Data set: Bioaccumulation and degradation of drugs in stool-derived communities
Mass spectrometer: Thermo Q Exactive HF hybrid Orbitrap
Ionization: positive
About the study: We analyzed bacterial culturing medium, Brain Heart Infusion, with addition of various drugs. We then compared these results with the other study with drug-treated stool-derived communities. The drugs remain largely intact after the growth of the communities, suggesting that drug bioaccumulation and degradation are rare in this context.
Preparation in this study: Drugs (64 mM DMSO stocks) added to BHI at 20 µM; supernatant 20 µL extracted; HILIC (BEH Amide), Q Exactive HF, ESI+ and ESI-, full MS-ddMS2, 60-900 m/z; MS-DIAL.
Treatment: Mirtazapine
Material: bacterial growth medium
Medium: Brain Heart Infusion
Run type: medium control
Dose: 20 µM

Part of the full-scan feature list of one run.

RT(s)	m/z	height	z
174	413.763	1.2e6	-
174	425.725	1.1e6	2
174	198.087	1.1e6	-
174	147.587	9.8e5	-
174	764.365	8.9e5	-
174	476.161	8.7e5	-
174	455.225	8.0e5	-
174	474.268	7.7e5	-
174	460.275	7.7e5	-
174	521.278	7.6e5	2
174	386.204	7.3e5	-
174	61.545	6.4e5	-
174	229.155	6.4e5	-
174	265.195	6.1e5	-
174	68.546	5.8e5	-
174	548.293	5.5e5	-
174	224.139	4.8e5	-
174	499.251	4.5e5	-
174	456.233	4.5e5	-
174	61.546	4.4e5	-
174	318.677	4.3e5	-
174	247.178	4.2e5	-
174	402.198	4.0e5	-
174	586.283	4.0e5	-
174	68.547	3.9e5	-
174	355.234	3.8e5	-
174	437.214	3.5e5	-
174	413.214	3.4e5	-
174	338.183	4.3e6	1
174	205.082	4.2e6	1
174	331.209	3.7e6	1
174	189.135	2.9e6	-
174	180.087	2.3e6	-
174	374.240	2.2e6	-
174	348.140	2.1e6	-
174	345.177	1.9e6	-
174	275.155	1.7e6	2
174	472.290	1.3e6	-
174	312.167	1.3e6	-
174	504.249	9.6e5	-
174	188.139	9.5e5	-
174	225.123	9.0e5	-
174	187.071	7.6e5	-
174	489.277	7.1e5	-
174	406.182	6.8e5	-
174	547.291	6.5e5	-
174	257.161	5.9e5	-
174	323.145	5.9e5	-
174	401.178	4.6e5	-
174	621.820	4.5e5	2
174	223.075	4.4e5	-
174	377.167	3.6e5	-
174	444.209	3.6e5	-
174	418.193	3.3e5	-
174	328.106	3.6e6	-
174	373.172	3.2e6	-
174	163.071	3.1e6	-
174	74.024	2.3e6	-
174	382.686	2.1e6	2
174	201.087	2.0e6	-
174	631.276	1.7e6	1
174	545.256	9.3e5	-
174	306.130	8.6e5	-
174	802.446	8.5e5	-
174	485.772	7.9e5	-
174	489.230	6.9e5	-
174	339.140	6.8e5	-
174	304.652	6.7e5	-
174	523.225	5.5e5	-
174	240.097	5.0e5	-
174	581.815	5.0e5	-
174	363.201	4.7e5	-
174	350.156	4.4e5	-
174	449.188	4.2e5	-
174	70.029	4.0e5	-
174	176.092	3.3e5	-
175	646.662	3.5e6	3
175	259.140	3.3e6	1
175	324.059	3.2e6	1
175	178.071	3.0e6	-
175	282.118	2.9e6	-
175	204.098	2.6e6	-
175	192.087	2.5e6	-
175	133.584	2.2e6	-
175	220.082	1.6e6	-
175	561.252	1.3e6	-
175	112.051	1.2e6	-
175	405.711	1.1e6	2
175	368.698	9.2e5	-
175	208.082	8.3e5	-
175	389.215	7.7e5	-
175	546.288	7.6e5	-
175	556.298	7.2e5	-
175	522.266	7.0e5	-
175	590.299	6.5e5	2
175	191.066	6.5e5	-
175	388.183	6.2e5	-
175	222.097	6.2e5	-
175	700.326	5.9e5	-
175	401.726	5.5e5	-
